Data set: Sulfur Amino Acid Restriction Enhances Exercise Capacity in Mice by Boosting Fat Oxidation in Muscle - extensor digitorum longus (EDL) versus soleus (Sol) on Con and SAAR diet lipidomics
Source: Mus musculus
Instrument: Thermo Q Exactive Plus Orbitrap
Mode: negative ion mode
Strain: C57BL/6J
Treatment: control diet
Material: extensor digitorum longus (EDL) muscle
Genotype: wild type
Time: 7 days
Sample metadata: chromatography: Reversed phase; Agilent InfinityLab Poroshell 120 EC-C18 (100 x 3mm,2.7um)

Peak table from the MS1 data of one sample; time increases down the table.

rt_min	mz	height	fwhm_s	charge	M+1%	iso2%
12.07	474.286	4.2e5	14	-	-	-
12.07	621.547	4.0e5	8	-	-	-
12.07	581.514	3.9e5	10	-	-	-
12.07	223.886	2.1e5	12	-	-	-
12.07	566.523	2.1e5	7	-	-	-
12.07	417.212	2.0e5	12	-	-	-
12.07	221.853	1.2e5	14	-	-	-
12.10	313.217	9.1e5	13	-	-	-
12.10	219.892	6.6e5	12	-	-	-
12.10	448.273	5.8e5	14	-	-	-
12.10	282.811	5.0e5	11	-	-	-
12.10	457.143	4.9e5	10	-	-	-
12.10	997.763	4.7e5	8	-	-	-
12.10	303.233	4.3e5	11	-	-	-
12.10	845.516	3.5e5	4	-	-	-
12.10	967.882	3.1e5	8	-	-	-
12.10	595.530	3.1e5	15	-	-	-
12.10	609.546	3.0e5	7	-	-	-
12.10	605.492	2.5e5	12	-	-	-
12.10	687.494	1.9e5	11	-	-	-
12.10	659.453	1.5e5	14	-	-	-
12.12	477.431	5.2e5	8	-	-	-
12.12	965.759	4.2e5	12	-	-	-
12.12	468.186	2.9e5	11	-	-	-
12.12	457.368	2.6e5	11	-	-	-
12.12	478.253	2.4e5	6	-	-	-
12.14	341.223	5.9e5	17	-	-	-
12.14	509.494	3.0e5	14	-	-	-
12.14	565.520	2.7e5	15	-	-	-
12.14	579.535	2.0e5	7	-	-	-
12.17	284.425	4.6e5	4	-	-	-
12.17	919.881	4.3e5	6	1	57	-
12.17	368.241	3.4e5	8	-	-	-
12.17	294.179	2.5e5	20	-	-	-
12.17	423.384	2.2e5	22	-	-	-
12.17	346.283	2.2e5	8	-	-	-
12.19	273.135	6.3e5	18	-	-	-
12.19	734.310	4.2e5	13	1	38	-
12.19	907.535	3.1e5	10	1	65	-
12.19	655.421	3.1e5	11	1	47	-
12.19	423.224	2.8e5	19	-	-	-
12.19	463.346	2.5e5	7	-	-	-
12.19	872.567	2.2e5	10	-	-	-
12.19	760.515	1.7e5	14	1	54	-
12.19	813.598	1.6e5	10	1	73	-
12.19	683.594	1.4e5	13	-	-	-
12.19	505.229	1.3e5	7	-	-	-
12.19	719.617	1.1e5	7	-	-	-
12.21	671.586	1.0e6	11	1	44	34
12.21	494.401	7.8e5	8	1	40	-
12.21	451.343	5.4e5	8	-	-	-
12.21	816.519	2.9e5	10	1	43	-
12.21	733.550	2.3e5	7	-	-	-
12.21	615.443	2.1e5	10	1	41	-
12.21	621.372	1.6e5	8	-	-	-
12.21	582.417	1.5e5	6	1	55	-
12.21	575.505	1.3e5	10	-	-	-
12.21	499.364	1.2e5	8	-	-	-
12.21	688.268	1.1e5	7	-	-	-
12.21	219.845	1.0e5	32	-	-	-
12.24	806.498	8.8e5	11	1	56	17
12.24	255.822	2.1e5	27	-	-	-
12.24	924.597	1.8e5	8	1	62	-
12.24	750.306	1.7e5	11	1	32	-
12.24	257.819	1.6e5	36	-	-	-
12.24	383.296	1.4e5	10	-	-	-
12.24	557.397	1.1e5	7	-	-	-
12.24	201.802	9.9e4	39	-	-	-
12.26	666.472	4.1e5	8	1	39	-
12.26	295.264	3.8e5	8	1	25	-
12.26	798.531	2.7e5	10	1	46	-
12.26	793.503	2.6e5	10	-	-	-
12.26	939.849	2.5e5	8	1	85	-
12.26	987.621	1.9e5	8	1	70	-
12.26	960.764	1.7e5	6	1	54	-
12.26	484.343	1.3e5	7	-	-	-
12.28	597.564	3.5e5	10	-	-	-
12.28	859.535	2.3e5	17	-	-	-
12.28	818.518	2.1e5	10	1	54	-
12.28	712.469	1.8e5	8	-	-	-
12.28	809.518	1.7e5	17	-	-	-
12.28	393.299	1.7e5	8	-	-	-
12.28	769.503	1.5e5	11	-	-	-
12.28	359.296	1.5e5	18	-	-	-
12.28	784.514	1.4e5	15	1	60	-
12.28	900.597	1.2e5	13	-	-	-
12.31	790.504	7.2e5	13	1	50	-
12.31	815.562	6.7e5	14	1	58	23
12.31	795.593	3.1e5	17	1	55	21
12.31	858.529	2.4e5	13	-	-	-
12.31	951.525	2.3e5	10	1	63	48
12.31	701.584	1.5e5	14	1	51	-
12.31	913.584	9.8e4	8	-	-	-
12.33	732.295	5.9e5	8	1	31	-
12.33	413.217	2.6e5	11	1	24	-
12.33	349.269	2.3e5	7	-	-	-
12.33	375.289	2.1e5	8	-	-	-
12.33	454.265	1.9e5	8	1	40	-
12.33	600.485	1.7e5	10	-	-	-
12.33	419.296	1.6e5	11	1	41	-
12.33	369.210	1.5e5	8	-	-	-
12.33	374.293	1.2e5	8	-	-	-
12.33	387.309	1.2e5	8	-	-	-
12.33	967.756	1.2e5	13	1	60	-
12.35	372.317	5.7e5	11	-	-	-
12.35	904.571	3.2e5	13	1	64	21
12.35	263.950	2.7e5	55	-	-	-
12.35	427.246	2.4e5	8	-	-	-
12.35	505.463	2.2e5	22	1	32	-
12.35	868.533	1.5e5	14	1	63	-
12.35	496.312	1.4e5	8	-	-	-
12.35	890.555	1.1e5	21	1	69	-
12.35	416.022	1.1e5	55	-	-	-
12.35	429.242	1.0e5	8	-	-	-
12.38	543.455	4.4e5	10	1	30	24
12.38	570.474	4.2e5	10	1	37	-
12.38	337.236	1.5e5	48	-	-	-
12.38	446.328	1.2e5	8	-	-	-
12.38	639.263	1.2e5	10	1	56	-
12.38	271.119	1.1e5	53	-	-	-
12.40	773.535	4.6e5	11	1	59	21
12.40	640.517	1.8e5	14	1	40	-
12.40	479.447	1.7e5	15	1	41	-
12.40	589.482	1.1e5	7	-	-	-
12.40	780.519	1.0e5	18	1	51	-
12.42	832.513	6.6e5	18	1	53	-
12.42	810.529	6.4e5	13	1	48	-
12.42	484.306	4.8e5	10	1	30	-
12.42	577.521	4.4e5	15	1	44	11
12.42	383.317	3.3e5	28	1	29	-
12.42	733.503	1.1e5	11	-	-	-
12.45	446.364	6.4e5	10	1	36	-
12.45	422.320	2.3e5	10	1	37	-
12.45	523.510	1.3e5	11	1	42	-
12.45	464.294	1.1e5	8	-	-	-
12.45	925.602	1.0e5	8	-	-	-
12.47	896.567	5.8e5	10	1	53	22
12.47	871.535	1.3e5	10	1	64	-
12.47	732.462	1.1e5	10	-	-	-
12.47	670.615	9.9e4	8	-	-	-
12.49	882.529	8.1e5	15	-	-	-
12.49	220.147	4.4e5	17	-	-	-
12.49	816.519	3.5e5	10	1	54	-
12.49	930.586	2.9e5	11	1	74	-
12.49	795.519	2.7e5	8	1	72	30
12.49	997.581	2.2e5	10	1	57	38
12.49	605.377	2.2e5	10	1	46	-
12.49	709.433	1.5e5	11	1	49	-
12.49	449.255	1.5e5	21	-	-	-
12.52	835.535	6.9e5	15	-	-	-
12.52	830.534	4.4e5	11	1	52	-
12.52	417.301	3.2e5	10	1	37	-
12.52	655.422	3.0e5	11	1	47	-
12.52	880.572	1.1e5	6	-	-	-
12.52	792.514	1.1e5	24	-	-	-
12.54	771.518	4.1e5	17	1	58	-
12.54	806.535	3.9e5	17	1	48	-
12.54	940.548	3.6e5	14	1	58	70
12.56	844.532	7.1e5	14	1	53	-
12.56	738.485	4.5e5	11	1	43	33
12.56	697.603	2.4e5	13	-	-	-
12.56	575.235	1.8e5	10	-	-	-
12.56	926.535	1.7e5	13	1	44	-
12.56	688.491	1.6e5	11	1	59	-
12.56	756.461	1.3e5	8	-	-	-
12.56	430.332	1.2e5	7	-	-	-
12.56	651.557	1.0e5	49	-	-	-
12.59	365.342	4.7e5	11	1	30	-
12.59	721.647	4.2e5	13	1	39	-
12.59	724.622	3.3e5	15	1	38	-
12.59	551.504	2.8e5	11	1	42	-
12.59	800.523	1.6e5	7	1	49	-
12.59	780.593	1.6e5	24	-	-	-
12.59	765.504	1.5e5	13	-	-	-
12.59	778.595	1.5e5	28	-	-	-
12.59	364.322	1.3e5	10	-	-	-
12.59	684.462	1.0e5	11	-	-	-
12.61	434.309	6.9e5	10	1	27	-
12.61	411.348	3.1e5	11	1	27	-
12.61	635.562	1.9e5	22	1	41	-
12.61	414.302	1.4e5	8	-	-	-
12.63	846.530	6.7e5	10	1	51	-
12.63	379.283	3.9e5	10	1	26	-
12.63	794.498	1.8e5	10	1	39	-
12.63	312.291	1.1e5	6	-	-	-
12.66	717.571	9.6e5	14	-	-	-
12.66	734.311	6.1e5	10	1	32	-
12.66	521.494	6.0e5	11	1	44	-
12.66	975.620	5.0e5	10	1	71	28
12.66	978.594	4.6e5	10	1	64	25
12.66	750.305	2.4e5	10	-	-	-
12.66	842.580	2.1e5	18	-	-	-
12.66	537.416	1.7e5	10	1	35	-
12.66	375.291	1.5e5	10	-	-	-
12.66	658.277	1.3e5	7	-	-	-
12.66	335.296	1.3e5	11	-	-	-
12.66	737.286	1.1e5	6	-	-	-
12.66	648.249	1.1e5	8	-	-	-
12.66	584.490	1.0e5	8	-	-	-
12.68	397.332	7.8e5	22	1	27	-
12.68	607.567	2.4e5	15	-	-	-
12.68	821.606	2.2e5	15	1	60	-
12.68	665.573	2.1e5	24	1	50	-
12.68	966.563	1.5e5	14	-	-	-
12.68	591.536	1.1e5	40	-	-	-
12.68	675.268	1.1e5	8	-	-	-
12.68	806.608	1.1e5	32	-	-	-
12.70	888.576	2.1e5	8	1	69	-
12.70	784.514	1.3e5	8	1	41	-
12.73	504.348	4.8e5	10	1	36	-
12.73	774.506	4.2e5	10	1	54	19
12.73	782.476	1.9e5	10	1	56	-
12.73	760.517	1.2e5	13	-	-	-
12.73	908.544	1.0e5	18	-	-	-
12.73	251.165	9.9e4	15	-	-	-
12.75	829.521	4.8e5	8	-	-	-
12.75	549.416	3.6e5	11	1	37	-
12.75	732.590	2.3e5	11	1	52	-
12.75	968.224	1.3e5	6	-	-	-
12.75	805.477	1.3e5	6	-	-	-
12.75	612.412	1.0e5	7	-	-	-
12.77	223.028	3.1e5	13	-	-	-
12.77	637.578	2.7e5	35	-	-	-
12.77	705.571	1.8e5	13	1	33	-
12.77	418.296	1.5e5	8	-	-	-
12.77	239.060	1.3e5	8	-	-	-
12.77	868.532	1.2e5	7	-	-	-
12.80	800.547	4.0e5	17	1	41	18
12.80	850.538	3.4e5	8	1	45	-
12.80	660.461	2.2e5	13	1	47	-
12.80	313.079	1.6e5	10	-	-	-
12.80	375.327	1.0e5	27	-	-	-
12.80	880.572	1.0e5	10	-	-	-
12.82	991.552	3.1e5	8	1	54	-
12.82	732.295	2.6e5	10	-	-	-
12.82	644.242	2.3e5	8	-	-	-
12.82	254.249	2.1e5	10	-	-	-
12.82	323.296	1.6e5	17	-	-	-
12.82	377.086	1.3e5	42	-	-	-
12.82	425.400	1.1e5	28	-	-	-
12.82	595.495	1.0e5	14	-	-	-
12.84	353.343	6.9e5	54	1	24	-
12.84	758.477	5.3e5	14	1	51	18
12.84	967.553	4.6e5	11	1	72	-
12.84	871.551	3.0e5	20	1	39	-
12.84	282.252	2.6e5	62	-	-	-
12.84	857.594	1.5e5	21	-	-	-
12.84	862.594	1.5e5	25	-	-	-
12.84	831.558	1.5e5	24	-	-	-
12.84	439.416	1.4e5	31	-	-	-
12.84	309.101	1.3e5	31	-	-	-
12.84	952.546	1.2e5	8	-	-	-
12.87	812.502	8.6e5	11	1	48	34
12.87	804.518	8.3e5	10	1	53	-
12.87	714.507	1.9e5	19	1	56	-
12.87	955.845	1.4e5	49	-	-	-
12.87	710.478	1.2e5	13	-	-	-
12.87	894.502	9.8e4	11	-	-	-
12.89	379.358	3.2e5	13	1	28	-
12.89	471.442	2.2e5	13	1	40	-
12.89	791.638	1.4e5	26	-	-	-
12.89	257.240	1.2e5	68	-	-	-
12.89	486.359	1.1e5	10	-	-	-
12.91	822.529	6.7e5	13	1	50	-
12.91	739.587	5.9e5	57	-	-	-
12.91	718.613	5.8e5	58	-	-	-
12.91	837.324	2.8e5	13	-	-	-
12.91	353.285	1.9e5	14	-	-	-
12.91	766.499	1.6e5	18	-	-	-
12.91	997.765	1.6e5	29	-	-	-
12.91	686.569	1.1e5	22	-	-	-
12.91	501.066	1.1e5	7	3	76	-
12.91	709.600	1.1e5	24	-	-	-
12.94	861.593	6.3e5	38	-	-	-
12.94	924.550	2.7e5	11	1	59	43
12.94	565.520	2.1e5	15	1	41	-
12.94	634.296	1.4e5	7	-	-	-
12.94	659.550	1.3e5	28	-	-	-
12.94	664.292	1.1e5	8	-	-	-
12.94	523.473	1.1e5	21	-	-	-
12.94	900.554	1.1e5	7	-	-	-
12.96	894.547	3.6e5	10	1	48	-
12.96	790.631	2.3e5	39	-	-	-
12.96	738.507	1.6e5	8	-	-	-
12.96	519.348	1.5e5	27	-	-	-
12.98	550.334	3.6e5	10	1	45	-
12.98	411.348	3.1e5	24	1	24	-
12.98	779.295	2.6e5	14	1	27	-
12.98	778.595	2.4e5	14	-	-	-
12.98	652.287	2.3e5	10	-	-	-
12.98	658.277	2.1e5	8	-	-	-
12.98	687.522	1.6e5	6	-	-	-
12.98	753.450	1.1e5	10	-	-	-
12.98	476.338	1.1e5	11	-	-	-
12.98	679.626	1.0e5	18	-	-	-
13.01	627.500	8.2e5	10	1	51	11
13.01	856.511	6.2e5	10	1	68	18
13.01	870.548	6.2e5	20	-	-	-
13.01	651.594	1.8e5	18	1	40	-
13.01	830.533	1.5e5	11	-	-	-
13.01	611.412	1.4e5	11	-	-	-
13.01	719.618	1.2e5	21	-	-	-
13.01	808.573	1.2e5	7	-	-	-
13.03	810.529	8.2e5	11	1	47	-
13.03	535.509	4.8e5	14	1	36	-
13.03	874.559	4.1e5	11	1	59	-
13.03	764.500	3.3e5	21	1	42	-
13.03	779.595	2.7e5	28	-	-	-
13.03	733.565	1.4e5	25	-	-	-
13.03	938.513	1.3e5	6	-	-	-
13.03	709.528	1.2e5	11	-	-	-
13.05	430.332	6.0e5	11	1	40	-
13.05	537.380	5.5e5	12	1	37	-
13.05	213.150	2.0e5	64	-	-	-
13.05	807.537	1.9e5	10	-	-	-
13.05	737.285	1.6e5	8	-	-	-
13.05	725.428	1.4e5	8	-	-	-
13.05	328.286	1.4e5	8	-	-	-
13.05	920.518	1.2e5	7	-	-	-
13.05	710.266	1.2e5	7	-	-	-
13.08	745.609	7.3e5	19	-	-	-
13.08	844.550	5.5e5	11	1	74	-
13.08	751.577	3.0e5	56	1	49	35
13.08	685.396	3.0e5	14	1	40	-
13.08	902.554	2.3e5	14	1	68	-
13.08	803.653	2.1e5	11	1	49	-
13.08	975.816	1.7e5	7	-	-	-
13.08	606.554	1.2e5	24	-	-	-
13.08	751.649	1.2e5	25	-	-	-
13.08	608.570	1.0e5	14	-	-	-
13.10	625.427	9.0e5	10	1	54	-
13.10	777.632	8.6e5	8	1	47	18
13.10	687.541	7.2e5	10	1	44	24
13.10	521.384	6.7e5	10	1	28	-
13.10	461.363	6.3e5	11	1	42	-
13.10	839.520	5.3e5	7	1	83	29
13.10	821.533	5.1e5	8	-	-	-
13.10	510.395	4.4e5	8	1	38	-
13.10	737.538	3.9e5	8	1	50	59
13.10	663.638	3.8e5	12	-	-	-
13.10	865.533	3.0e5	11	-	-	-
13.10	739.407	2.4e5	8	1	49	-
13.10	623.563	2.3e5	14	1	52	-
13.10	437.400	1.9e5	17	-	-	-
13.10	762.263	1.7e5	7	-	-	-
13.10	724.295	1.6e5	7	-	-	-
13.10	748.571	1.6e5	6	-	-	-
13.10	282.280	1.5e5	10	-	-	-
13.10	723.050	1.5e5	6	-	-	-
13.10	947.911	1.4e5	11	1	74	-
13.10	919.881	1.3e5	8	-	-	-
13.10	426.059	1.2e5	7	-	-	-
13.12	861.764	4.1e5	10	-	-	-
13.12	918.587	4.0e5	15	1	61	-
13.12	787.657	3.2e5	47	-	-	-
13.12	732.295	2.9e5	8	-	-	-
13.12	424.062	2.7e5	8	-	-	-
13.12	753.674	2.3e5	7	-	-	-
13.12	760.921	2.2e5	7	-	-	-
13.12	663.593	2.1e5	17	1	36	-
13.12	487.262	2.1e5	7	-	-	-
13.12	767.650	1.8e5	7	-	-	-
13.12	621.583	1.4e5	10	-	-	-
13.12	638.581	1.3e5	28	-	-	-
13.12	816.482	1.2e5	7	-	-	-
13.12	758.965	1.1e5	24	-	-	-
13.12	990.837	1.1e5	8	-	-	-
13.12	647.598	9.9e4	24	-	-	-
13.14	863.377	3.5e5	12	1	48	-
13.14	908.519	3.5e5	7	-	-	-
13.14	605.551	2.7e5	26	-	-	-
13.14	600.330	1.7e5	7	-	-	-
13.14	488.257	1.6e5	8	-	-	-
13.14	648.249	1.4e5	17	-	-	-
13.14	395.243	1.4e5	17	-	-	-
13.14	677.985	1.3e5	59	-	-	-
13.14	580.395	1.1e5	22	-	-	-
13.17	655.421	8.0e5	10	1	60	-
13.17	683.606	7.9e5	12	1	51	-
13.17	825.630	4.5e5	19	1	33	-
13.17	686.478	4.2e5	18	1	56	-
13.17	519.478	3.7e5	11	-	-	-
13.17	551.540	3.1e5	12	1	36	-
13.17	588.478	2.7e5	8	1	48	-
13.17	794.535	2.6e5	7	1	42	-
13.17	921.564	2.3e5	21	-	-	-
13.17	439.358	1.9e5	18	-	-	-
13.17	808.632	1.8e5	14	-	-	-
13.17	284.260	1.8e5	8	-	-	-
13.17	866.536	1.6e5	11	-	-	-
13.17	816.654	1.5e5	18	-	-	-
13.17	617.552	1.3e5	14	-	-	-
13.17	567.281	1.1e5	8	-	-	-
13.19	975.944	6.3e5	8	1	80	35
13.19	744.280	5.1e5	11	1	51	-
13.19	639.443	4.4e5	10	1	60	-
13.19	967.879	4.2e5	12	1	90	35
13.19	939.848	4.1e5	12	1	60	-
13.19	924.573	4.0e5	7	1	66	-
13.19	771.626	3.6e5	12	1	62	-
